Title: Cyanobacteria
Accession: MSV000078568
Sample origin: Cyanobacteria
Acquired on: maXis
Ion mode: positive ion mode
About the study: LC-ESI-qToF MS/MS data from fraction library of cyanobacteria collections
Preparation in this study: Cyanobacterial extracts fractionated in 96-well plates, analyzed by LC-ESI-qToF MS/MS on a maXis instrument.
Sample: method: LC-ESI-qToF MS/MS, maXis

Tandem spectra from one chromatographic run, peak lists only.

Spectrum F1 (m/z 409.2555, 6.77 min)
{85.018|9.5;211.096|13.5;221.030|10.4;249.150|31.3;260.178|9.1;275.165|11.2;295.061|8.9;321.178|17.2;324.173|10.8;324.227|8.9;341.201|9.5;360.262|8.7;377.230|14.9;409.259|100.0}

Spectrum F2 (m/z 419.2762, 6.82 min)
{107.961|5.0;207.096|4.2;219.097|4.5;222.087|4.0;242.051|4.0;251.087|6.5;297.067|4.1;337.237|5.8;359.154|5.6;362.156|4.5;371.193|7.0;403.184|5.1;417.255|5.8;419.277|100.0}

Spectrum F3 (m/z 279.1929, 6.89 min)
{95.087|4.2;101.058|3.5;125.132|3.4;135.120|3.6;141.130|4.2;149.021|7.2;208.135|3.6;236.097|4.5;239.066|3.5;263.237|4.4;277.144|5.7;277.174|6.5;277.212|4.7;279.193|100.0}

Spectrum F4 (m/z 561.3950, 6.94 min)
{137.096|7.5;139.005|8.6;151.080|8.0;158.965|8.3;184.828|7.8;205.083|10.0;216.938|7.0;229.076|8.1;401.218|7.6;437.230|9.0;446.110|7.6;449.222|7.8;502.005|11.1;561.397|100.0}

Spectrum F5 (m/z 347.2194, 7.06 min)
{219.139|9.1;221.117|50.3;234.162|7.7;235.129|13.3;246.161|18.6;260.176|100.0;261.179|23.3;270.321|11.0;287.161|8.6;292.172|8.9;329.219|10.0;345.169|10.4;345.243|16.0;347.221|40.2}

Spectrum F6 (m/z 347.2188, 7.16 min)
{133.058|10.5;206.128|9.5;220.144|39.8;221.112|16.3;235.130|9.3;247.131|18.0;249.145|15.4;261.146|100.0;262.148|22.2;279.240|9.6;301.177|26.2;329.210|9.8;345.238|11.8;347.217|45.8}

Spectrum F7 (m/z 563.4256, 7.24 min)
{137.094|7.7;158.968|6.8;168.097|9.1;241.129|6.6;249.279|9.1;263.808|6.8;291.189|6.3;293.208|100.0;294.211|33.1;295.217|7.7;296.210|8.2;334.240|7.7;347.222|6.4;561.407|7.8}

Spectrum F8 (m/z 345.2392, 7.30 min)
{129.075|4.6;159.133|4.4;161.098|3.6;167.066|3.4;189.169|4.4;219.136|3.5;221.109|4.2;226.194|3.4;261.150|6.1;278.154|3.5;343.083|7.6;343.182|4.3;343.225|8.4;345.240|100.0}

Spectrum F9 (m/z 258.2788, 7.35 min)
{109.987|6.5;159.117|6.5;169.125|12.0;179.003|8.7;189.162|6.0;199.144|8.3;204.092|7.1;211.063|6.0;213.051|6.3;227.035|6.3;234.954|10.9;256.262|11.7;256.301|11.3;258.279|100.0}

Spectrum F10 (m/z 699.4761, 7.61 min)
{234.160|12.7;235.131|6.4;249.144|3.7;263.162|4.3;275.163|26.7;315.194|11.9;316.203|2.9;343.225|10.6;344.226|2.8;359.222|3.0;361.236|100.0;362.240|25.9;363.240|5.1;385.242|3.1}

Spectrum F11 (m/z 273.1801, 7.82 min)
{103.075|6.1;109.107|6.2;123.119|7.6;146.131|9.1;175.157|8.3;177.130|6.4;194.195|6.4;212.210|11.8;229.215|24.0;230.220|29.2;231.222|8.8;239.201|6.9;248.223|11.0;273.179|100.0}

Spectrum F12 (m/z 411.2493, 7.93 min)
{193.087|12.9;203.102|19.0;248.137|15.4;258.988|9.1;283.167|13.7;287.182|11.2;324.207|10.1;341.206|11.8;365.211|100.0;366.208|16.0;367.213|11.2;393.234|22.3;394.246|15.6;411.249|60.4}

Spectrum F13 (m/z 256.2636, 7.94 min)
{111.117|4.5;111.966|3.9;115.077|4.2;116.108|4.7;178.991|3.5;198.950|4.3;204.923|4.4;216.915|5.2;239.134|4.0;243.149|4.0;256.264|100.0}

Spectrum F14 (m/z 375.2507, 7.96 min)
{124.050|11.2;193.120|11.6;207.132|10.4;237.146|23.3;247.168|31.9;249.147|80.5;251.153|10.3;288.205|89.7;289.175|23.9;289.211|11.3;320.197|12.9;357.243|11.7;373.239|10.8;375.250|100.0}

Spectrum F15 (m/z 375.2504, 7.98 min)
{237.147|10.8;247.166|7.6;248.170|5.7;249.146|89.5;250.150|11.1;288.207|100.0;289.175|6.3;289.208|14.8;305.209|7.1;320.197|7.2;329.209|15.8;333.205|5.4;357.239|9.1;375.250|57.7}

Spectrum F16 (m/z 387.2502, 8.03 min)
{121.027|10.2;204.117|12.0;217.120|36.4;218.128|14.6;258.161|92.9;259.165|11.9;275.162|23.1;287.165|10.3;299.162|100.0;300.166|21.4;369.240|18.6;370.244|9.9;385.230|17.0;387.251|99.2}

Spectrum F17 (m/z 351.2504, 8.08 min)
{149.094|24.3;207.136|9.9;208.143|16.5;237.146|8.0;249.146|100.0;250.151|25.1;251.162|9.1;308.723|8.3;309.152|7.6;311.150|12.9;317.226|10.3;327.161|8.8;333.245|14.8;351.251|94.0}

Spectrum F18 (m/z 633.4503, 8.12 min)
{77.007|9.4;158.963|8.2;208.121|8.0;233.118|8.2;274.159|9.2;317.177|8.0;384.209|9.4;424.954|10.9;493.361|7.3;497.144|7.3;616.445|7.8;630.128|6.7;631.379|7.1;633.454|100.0}

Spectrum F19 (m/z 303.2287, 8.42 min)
{103.075|8.1;173.127|6.6;203.001|6.3;207.120|5.9;235.125|6.3;260.142|6.3;261.151|7.4;266.215|6.9;269.881|5.8;280.919|6.9;285.172|5.8;301.135|6.3;301.172|12.5;303.229|100.0}

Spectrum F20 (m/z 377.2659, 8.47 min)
{248.176|100.0;249.149|7.7;249.180|13.6;259.167|7.7;261.184|12.9;266.183|15.5;277.178|19.6;277.221|7.7;280.168|8.0;288.167|11.1;289.178|83.4;290.179|20.5;359.255|16.7;377.265|46.4}

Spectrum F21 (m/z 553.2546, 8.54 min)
{105.067|4.1;147.088|4.8;157.062|4.6;248.175|4.5;274.848|4.5;371.239|4.0;392.146|4.1;410.158|3.5;419.185|6.1;423.385|4.0;448.280|4.2;549.223|5.1;553.258|100.0}

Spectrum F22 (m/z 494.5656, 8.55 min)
{239.110|5.6;242.287|4.0;270.320|4.6;288.921|10.4;289.918|4.5;314.185|4.5;361.287|4.0;396.006|4.4;424.889|4.2;439.211|4.7;449.209|3.9;491.331|4.0;494.567|100.0}

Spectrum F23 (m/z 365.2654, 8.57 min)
{121.065|8.5;149.092|11.7;158.958|14.0;179.067|8.4;222.158|13.0;226.956|10.7;263.163|81.4;264.167|21.7;291.197|15.4;319.210|12.2;347.255|11.0;362.146|8.4;363.243|11.0;365.269|100.0}

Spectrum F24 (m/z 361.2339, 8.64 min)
{152.085|8.5;158.963|15.3;162.072|8.0;179.061|8.5;181.123|8.0;193.120|7.8;226.950|25.9;226.975|8.7;235.118|9.0;282.880|9.2;331.190|7.8;359.257|37.2;359.369|10.6;361.234|100.0}

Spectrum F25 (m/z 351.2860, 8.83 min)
{111.064|5.5;169.200|5.3;270.866|5.4;275.271|8.2;291.766|5.9;309.236|5.3;311.293|6.4;312.298|5.5;313.155|6.1;331.295|5.5;332.238|5.8;333.275|10.4;349.179|7.3;351.286|100.0}

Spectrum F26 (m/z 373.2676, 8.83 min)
{104.995|6.6;129.075|5.1;135.081|5.0;144.088|8.4;156.137|6.3;248.851|5.7;263.136|5.8;371.167|3.7;371.269|12.7;373.270|100.0}

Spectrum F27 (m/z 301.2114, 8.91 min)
{96.087|6.5;145.123|7.8;160.939|7.9;168.138|7.4;184.888|6.5;240.239|16.6;256.187|6.5;257.243|9.2;258.251|33.7;259.129|7.9;259.260|6.7;276.259|7.4;299.078|6.5;301.213|100.0}

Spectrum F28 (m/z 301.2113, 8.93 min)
{123.117|3.7;169.195|2.8;173.153|3.4;235.156|3.2;239.237|4.1;240.241|13.1;257.250|10.6;258.253|47.8;258.293|3.2;259.256|8.2;260.255|6.1;275.257|5.2;276.261|8.3;301.213|100.0}

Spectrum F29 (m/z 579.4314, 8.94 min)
{156.093|9.2;179.115|7.8;257.162|8.9;301.105|8.5;301.213|100.0;302.216|8.7;319.186|6.6;322.355|8.4;413.851|7.7;432.860|8.0;435.233|7.8;441.311|10.8;577.379|9.4;579.432|85.2}

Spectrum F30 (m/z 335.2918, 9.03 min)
{135.118|7.6;139.089|7.6;160.112|7.3;275.201|11.3;285.222|7.8;294.230|7.6;295.195|14.9;296.213|8.3;313.205|8.7;333.163|8.9;333.204|11.4;333.242|12.3;333.337|12.3;335.292|100.0}

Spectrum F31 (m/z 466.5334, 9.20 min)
{139.005|6.3;143.967|9.7;155.085|6.6;158.968|7.9;251.109|6.8;301.213|6.8;399.204|7.1;399.284|8.6;400.171|7.1;404.159|7.5;406.302|7.1;429.343|7.5;463.239|6.6;466.536|100.0}

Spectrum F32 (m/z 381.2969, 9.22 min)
{109.105|8.5;145.946|6.5;149.028|6.3;173.094|4.6;213.128|5.4;294.037|5.3;295.201|6.6;301.220|5.9;303.220|5.3;305.271|6.8;329.741|5.1;337.375|5.6;364.293|5.1;381.299|100.0}

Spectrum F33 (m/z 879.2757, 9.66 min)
{118.046|2.6;128.145|3.6;172.116|17.6;173.120|6.5;226.952|3.1;268.020|5.1;286.036|6.6;288.034|2.9;395.158|3.7;471.106|100.0;472.108|15.1;473.104|65.0;474.105|14.6;475.099|8.2}

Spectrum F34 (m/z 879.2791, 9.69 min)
{116.055|2.8;135.005|2.6;172.115|23.5;268.031|3.9;286.034|5.5;288.031|3.1;348.244|2.8;471.104|100.0;472.108|21.9;473.103|49.3;474.107|10.6;475.103|12.4;476.118|2.5;586.539|2.7}

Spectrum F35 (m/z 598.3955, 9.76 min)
{62.020|7.0;157.101|8.8;189.062|7.0;226.953|16.9;293.118|6.7;320.862|7.0;362.921|7.2;376.866|6.7;404.938|6.8;430.915|7.0;445.190|7.0;494.590|7.7;596.423|20.7;598.398|100.0}

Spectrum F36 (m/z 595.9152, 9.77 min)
{102.091|75.0;158.969|100.0;185.895|67.9;226.954|78.6;229.058|78.6;252.878|94.6;263.131|66.1;306.889|71.4;447.061|69.6;456.829|98.2;587.397|87.5;587.923|89.3;592.870|76.8;595.914|67.9}

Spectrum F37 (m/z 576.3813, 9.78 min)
{86.950|4.3;226.952|7.7;243.154|5.4;358.781|4.9;442.859|4.7;446.312|4.6;509.156|4.8;565.902|7.4;573.382|10.1;573.486|4.5;573.900|4.8;574.339|4.3;574.405|8.2;576.381|100.0}

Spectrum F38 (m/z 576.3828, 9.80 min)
{144.076|3.7;226.974|4.4;242.931|3.6;247.133|3.6;270.011|3.6;303.895|3.9;395.251|3.7;442.873|5.0;528.426|4.0;540.851|3.7;548.818|4.3;573.382|7.8;574.404|9.8;576.382|100.0}

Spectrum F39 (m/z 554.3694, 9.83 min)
{192.907|6.7;263.139|7.2;284.936|6.7;296.295|6.5;298.165|9.6;444.896|8.3;485.697|8.7;488.900|6.5;494.594|6.7;518.337|5.7;551.256|8.9;551.905|7.6;552.560|6.5;554.373|100.0}

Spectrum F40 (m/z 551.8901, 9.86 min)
{107.970|73.0;162.948|74.6;200.954|57.1;226.251|68.3;270.281|58.7;283.324|61.9;297.147|60.3;310.920|82.5;380.310|58.7;428.289|79.3;445.763|63.5;509.266|65.1;550.352|52.4;551.884|100.0}

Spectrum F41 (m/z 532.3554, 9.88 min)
{133.106|5.5;140.084|6.1;158.973|7.3;189.052|6.9;210.116|6.5;226.951|17.0;285.818|5.5;312.797|15.0;374.333|6.1;374.926|5.9;453.788|4.4;529.371|5.8;529.410|4.5;532.360|100.0}

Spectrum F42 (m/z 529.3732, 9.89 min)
{158.967|72.4;188.101|60.9;194.118|72.4;237.166|52.2;310.881|72.4;329.264|62.3;348.969|55.1;362.925|65.2;469.114|59.4;478.345|56.5;488.920|60.9;521.383|100.0;522.361|73.9;527.276|65.2}

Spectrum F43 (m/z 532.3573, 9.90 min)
{193.084|5.8;329.242|23.9;340.873|5.3;346.800|7.0;362.914|5.6;415.784|5.4;453.785|8.1;465.218|8.8;471.780|5.3;521.860|8.4;522.870|5.3;529.362|8.3;530.375|12.4;532.357|100.0}

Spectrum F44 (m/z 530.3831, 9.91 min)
{133.085|83.9;226.949|58.9;272.053|73.2;329.244|100.0;343.251|80.4;465.216|62.5;490.143|73.2;521.884|76.8;522.355|69.7;522.884|58.9}

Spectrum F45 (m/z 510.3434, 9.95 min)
{210.113|5.0;226.956|7.9;232.129|5.9;270.320|5.3;286.114|5.8;310.937|6.4;329.693|6.0;378.240|4.9;408.805|5.1;463.338|6.7;471.101|11.2;473.317|5.6;508.580|100.0;510.345|65.7}

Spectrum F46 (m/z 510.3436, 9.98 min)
{116.051|4.9;169.012|5.0;226.950|7.7;256.313|6.9;271.324|5.7;472.100|5.5;474.288|4.9;474.786|5.3;486.340|5.5;489.818|4.8;499.339|5.0;508.580|100.0;508.830|6.9;510.345|51.1}

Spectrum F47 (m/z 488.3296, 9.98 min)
{158.962|7.2;226.954|13.1;268.135|7.9;388.846|6.4;477.353|6.0;485.120|6.5;485.349|5.0;486.366|7.4;486.503|7.6;488.335|100.0}

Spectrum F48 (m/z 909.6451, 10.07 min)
{148.952|8.8;158.966|13.9;226.952|30.4;352.898|10.6;367.059|9.2;430.919|10.8;437.780|8.4;498.889|11.6;658.806|9.6;770.843|14.9;771.833|8.6;772.886|9.2;843.969|10.8;909.649|100.0}

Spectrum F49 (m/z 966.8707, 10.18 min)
{226.951|38.1;294.951|6.8;362.927|6.9;494.565|100.0;495.298|30.6;495.571|31.5;496.301|21.6;496.574|16.1;496.660|6.6;579.777|7.2;691.232|6.5;692.850|8.1;817.736|6.3;966.882|15.7}

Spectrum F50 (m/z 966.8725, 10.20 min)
{226.952|5.3;288.923|6.9;350.990|6.1;388.852|6.7;417.258|5.3;494.151|6.8;494.565|100.0;495.296|29.5;495.564|24.7;496.302|13.7;496.575|9.9;810.334|5.5;856.440|5.7;865.591|4.9}

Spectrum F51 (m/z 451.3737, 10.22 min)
{200.207|7.0;226.957|6.2;320.877|7.7;377.350|6.7;381.264|6.0;381.295|9.2;404.751|4.8;413.265|16.2;435.473|6.3;448.275|5.2;449.289|3.7;451.376|100.0}

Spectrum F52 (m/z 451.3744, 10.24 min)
{259.027|1.8;301.143|2.3;324.801|1.8;337.853|1.9;381.303|2.1;381.339|2.0;384.697|2.2;395.092|1.9;413.274|5.0;414.281|2.1;417.756|2.3;425.250|2.3;449.287|3.1;451.377|100.0}

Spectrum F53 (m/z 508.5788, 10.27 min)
{202.098|2.1;226.960|4.5;232.122|2.2;239.198|2.1;251.790|2.6;253.875|2.2;254.142|2.2;306.894|3.9;341.351|2.3;347.802|2.1;391.419|2.3;505.431|2.1;506.560|2.9;508.581|100.0}

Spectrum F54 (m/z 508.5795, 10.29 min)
{172.123|3.7;182.202|3.2;226.960|4.7;232.092|3.7;253.878|3.0;284.332|3.1;448.986|3.1;474.816|3.7;475.814|3.8;505.382|3.1;506.367|4.0;506.479|4.1;506.788|3.5;508.582|100.0}

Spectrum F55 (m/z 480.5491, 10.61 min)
{135.053|5.2;193.087|6.8;216.923|5.6;226.948|8.5;229.277|5.5;284.817|8.0;314.054|5.7;335.329|5.7;413.267|6.5;441.144|5.9;477.238|5.7;477.360|6.4;478.531|6.4;480.548|100.0}

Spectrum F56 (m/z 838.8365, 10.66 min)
{158.960|9.0;158.977|13.1;186.072|9.0;226.951|100.0;244.920|8.6;362.929|10.6;430.918|17.6;461.885|8.6;495.569|8.6;566.886|36.6;568.909|8.6;634.872|27.8;702.862|10.2;782.749|9.6}

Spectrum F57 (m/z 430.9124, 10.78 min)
{158.964|21.3;165.053|4.5;182.893|4.4;206.162|4.4;226.953|100.0;227.960|4.1;250.894|5.5;294.945|10.7;318.872|3.9;320.863|7.7;362.932|9.9;366.911|5.2;428.326|5.2;429.315|8.3}

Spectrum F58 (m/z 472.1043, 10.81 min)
{66.044|28.2;116.053|21.3;172.117|100.0;200.952|29.2;252.881|28.2;263.124|49.5;306.911|24.8;320.140|20.8;358.063|23.3;385.033|20.8;435.315|21.3;453.791|24.8;470.339|20.8;472.106|68.8}

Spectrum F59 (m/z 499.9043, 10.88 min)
{158.965|32.9;159.973|8.1;201.052|10.0;218.921|9.6;226.951|100.0;294.935|15.7;320.862|9.8;362.923|19.6;373.046|8.9;496.568|37.9;497.521|10.2;497.558|19.4;498.293|8.7;498.346|8.3}

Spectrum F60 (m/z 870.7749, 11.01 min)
{151.031|10.4;158.964|16.4;226.951|100.0;242.925|10.8;294.938|10.8;362.927|15.7;430.916|39.4;459.953|10.8;498.900|14.3;508.580|11.1;566.892|14.7;568.884|11.1;634.872|17.1;848.838|10.4}

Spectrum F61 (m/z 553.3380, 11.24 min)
{203.102|5.6;216.915|5.5;226.945|5.6;241.281|6.0;242.064|6.0;309.122|5.8;441.214|10.4;452.872|6.2;497.282|100.0;497.403|5.5;498.281|38.4;498.336|8.3;499.285|9.9;509.221|5.3}

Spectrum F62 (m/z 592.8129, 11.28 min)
{226.951|8.2;242.926|8.3;252.878|11.1;357.441|10.8;385.915|8.2;388.853|13.8;441.215|16.9;456.840|11.4;497.280|100.0;498.285|24.1;550.968|7.9;553.343|12.8;554.352|14.3;589.389|9.5}

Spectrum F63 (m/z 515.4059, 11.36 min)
{193.120|39.6;194.123|3.1;226.950|9.5;237.111|47.1;238.113|6.5;242.925|6.7;243.984|2.8;362.933|5.7;421.996|2.3;471.411|2.5;512.526|2.5;513.265|2.5;513.329|2.4;515.407|100.0}

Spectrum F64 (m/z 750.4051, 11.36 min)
{226.955|2.7;362.924|3.7;379.918|3.6;693.351|3.2;695.354|4.0;709.379|100.0;709.527|2.7;710.382|46.9;710.533|3.1;711.378|60.3;712.382|30.1;713.397|5.7;747.854|2.9;750.406|5.4}

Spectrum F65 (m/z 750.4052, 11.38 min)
{226.950|4.1;693.353|3.9;694.340|3.5;695.351|2.0;709.378|100.0;710.382|49.0;711.379|47.0;712.379|19.4;713.379|2.7;750.406|2.3}

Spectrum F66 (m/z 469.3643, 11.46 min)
{116.055|13.4;172.115|18.7;184.950|8.1;226.957|7.2;237.110|8.1;363.795|7.0;402.951|7.4;405.388|8.1;418.264|7.2;466.263|8.3;466.532|19.3;467.354|11.7;467.546|22.4;469.367|100.0}

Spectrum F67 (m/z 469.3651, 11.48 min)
{100.112|6.0;128.140|6.5;158.965|7.3;172.138|7.8;184.898|10.4;200.956|14.1;236.895|6.3;271.325|7.5;286.046|7.0;343.731|6.8;466.538|19.7;467.420|7.6;467.539|9.6;469.365|100.0}

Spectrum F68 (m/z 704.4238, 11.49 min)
{90.979|18.2;158.964|46.1;226.952|96.4;289.096|34.8;345.164|85.0;346.167|13.0;361.146|11.2;362.925|17.7;363.928|11.4;401.223|12.1;430.915|100.0;431.915|12.1;498.900|15.9;704.425|52.5}

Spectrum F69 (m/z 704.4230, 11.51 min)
{158.965|15.9;226.951|40.1;227.956|6.4;289.097|15.5;294.939|18.3;345.160|20.8;361.144|7.2;362.929|25.3;401.217|7.2;417.205|6.0;430.916|67.2;498.902|19.7;566.892|11.8;704.428|100.0}

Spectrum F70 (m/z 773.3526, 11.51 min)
{158.964|21.9;226.951|81.7;227.955|18.1;263.117|13.4;360.951|13.8;362.926|20.2;417.012|15.7;430.914|24.3;473.073|35.8;498.904|45.1;566.892|19.8;634.880|19.6;770.840|13.8;773.354|100.0}

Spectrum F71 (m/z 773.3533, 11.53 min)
{147.117|13.0;158.964|16.1;226.951|69.2;263.124|8.2;362.928|26.7;417.011|44.8;430.914|40.0;473.075|20.7;498.905|27.4;529.137|8.4;566.886|22.2;634.881|25.9;635.867|8.8;773.358|100.0}

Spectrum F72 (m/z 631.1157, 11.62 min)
{158.963|32.3;226.951|100.0;226.983|12.1;256.272|7.3;294.948|10.3;336.931|7.3;362.923|39.8;363.926|7.3;380.468|8.8;430.917|34.7;498.893|21.8;530.531|12.7;628.897|9.0;631.110|11.4}

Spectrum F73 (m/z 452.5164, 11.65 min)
{200.195|5.9;216.946|5.9;226.953|11.9;229.271|6.2;255.972|6.2;336.835|6.5;360.962|8.3;381.304|6.2;382.303|7.9;432.911|6.3;447.792|6.6;450.249|8.0;450.308|7.7;452.518|100.0}

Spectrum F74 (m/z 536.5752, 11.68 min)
{226.950|10.4;284.296|8.1;285.311|5.6;404.909|5.2;439.161|5.6;453.793|8.6;492.551|6.5;494.534|5.7;532.867|5.5;533.327|6.6;533.536|7.5;533.840|8.0;534.563|10.9;536.572|100.0}

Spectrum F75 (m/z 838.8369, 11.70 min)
{158.966|31.4;216.920|11.0;226.950|100.0;362.925|27.8;430.913|34.1;431.919|11.5;498.900|24.5;507.124|13.5;566.886|47.9;567.896|11.6;634.871|15.1;702.861|52.5;770.842|14.2;838.839|10.6}

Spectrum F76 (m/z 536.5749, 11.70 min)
{198.964|7.3;284.296|12.3;285.292|7.7;368.822|7.1;453.785|8.6;488.812|6.2;492.540|6.2;492.589|6.1;520.205|6.5;520.580|6.7;532.865|6.8;534.106|8.8;534.548|10.1;536.574|100.0}

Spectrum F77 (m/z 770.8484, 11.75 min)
{158.967|30.6;188.046|10.0;226.951|100.0;263.126|10.2;356.881|10.4;362.933|48.4;363.930|10.8;417.010|23.6;429.330|10.0;430.913|46.1;498.900|35.7;566.891|30.2;567.892|9.8;634.875|13.8}

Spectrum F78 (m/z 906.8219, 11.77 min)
{158.966|20.3;226.953|100.0;294.947|20.7;362.926|35.6;396.420|8.3;430.916|25.7;498.906|20.9;566.887|20.6;634.876|41.6;635.883|9.5;702.861|13.6;770.852|27.8;838.831|10.1;904.553|10.9}

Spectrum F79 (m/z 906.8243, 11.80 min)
{158.965|17.4;226.952|100.0;231.114|9.3;362.928|37.3;430.911|30.9;498.899|27.1;566.891|11.7;634.875|30.6;702.866|40.9;770.851|30.3;771.869|11.7;838.830|12.8;903.544|9.6;903.588|10.0}

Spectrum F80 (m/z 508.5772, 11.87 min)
{109.106|2.9;184.888|3.1;226.950|3.5;256.266|5.5;284.290|8.1;362.922|3.5;371.172|3.3;438.052|2.3;439.135|2.9;446.818|2.3;505.335|3.7;506.500|2.2;506.577|3.3;508.580|100.0}

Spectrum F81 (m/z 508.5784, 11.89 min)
{226.953|6.2;226.978|4.9;243.941|2.7;256.267|5.6;256.301|5.3;258.284|2.8;270.311|2.7;292.301|2.9;371.159|4.6;400.179|2.9;432.889|2.9;438.760|3.1;506.541|4.5;508.581|100.0}

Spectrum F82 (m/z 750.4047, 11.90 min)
{158.961|9.3;226.950|21.8;670.836|7.8;693.351|7.0;696.346|6.9;709.234|7.1;709.274|6.3;709.383|100.0;710.385|74.5;711.382|84.7;712.380|23.6;713.379|13.5;746.847|7.9;747.854|6.1}

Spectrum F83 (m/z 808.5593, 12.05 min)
{146.118|100.0;147.093|5.7;147.122|5.3;148.114|9.1;150.128|8.6;152.004|5.8;158.961|11.0;226.954|16.8;335.862|4.5;362.927|8.2;381.922|4.7;402.240|5.2;453.206|5.5;523.621|4.5}

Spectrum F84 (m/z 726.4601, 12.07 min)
{685.440|100.0;686.442|49.0;687.443|10.3}

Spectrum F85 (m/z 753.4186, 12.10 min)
{94.064|8.1;158.964|7.1;226.949|8.1;277.179|5.7;390.872|6.1;685.433|100.0;686.437|30.4;687.440|10.6;709.377|54.2;710.384|33.7;711.378|54.9;712.381|26.7;713.392|9.9;753.414|10.5}

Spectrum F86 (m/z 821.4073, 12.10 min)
{157.099|11.9;158.968|9.8;162.110|14.7;163.126|15.3;226.952|41.1;242.919|10.2;362.919|14.9;454.290|10.0;566.873|10.9;659.010|8.2;685.436|100.0;686.440|47.0;687.439|12.3;688.436|8.6}

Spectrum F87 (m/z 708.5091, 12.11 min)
{158.966|14.3;226.955|19.3;439.204|31.9;440.207|25.4;495.266|100.0;496.264|38.5;497.270|15.2;551.327|43.6;552.332|16.6;607.393|28.6;663.451|68.4;664.455|35.4;665.464|17.6;708.509|95.5}

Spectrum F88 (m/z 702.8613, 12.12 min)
{158.963|38.0;183.108|7.6;226.952|86.2;227.952|14.9;228.958|14.6;345.162|7.9;362.929|9.7;376.221|10.0;430.912|100.0;439.205|7.6;498.893|13.9;551.340|13.1;566.885|14.9;663.449|9.4}

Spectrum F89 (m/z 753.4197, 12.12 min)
{225.155|7.0;226.947|11.2;495.281|9.6;685.433|100.0;686.436|64.2;687.433|13.8;693.345|7.5;709.243|7.8;709.386|40.2;710.382|24.1;711.374|30.2;712.384|27.9;749.467|10.5;753.421|20.3}

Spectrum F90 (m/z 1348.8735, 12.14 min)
{226.951|14.7;242.919|7.9;381.012|7.5;414.353|7.3;430.913|7.5;515.921|8.3;685.435|100.0;686.435|36.1;687.440|12.7;702.866|14.5;706.644|7.7;1124.373|7.5;1346.724|7.7;1348.887|18.9}

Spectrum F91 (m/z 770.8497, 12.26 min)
{108.079|15.3;158.965|23.1;226.951|100.0;227.954|11.1;228.961|7.4;278.234|7.9;362.930|21.0;430.913|23.9;498.901|41.9;499.906|15.3;566.887|12.6;622.438|7.7;634.876|12.8;702.872|8.5}
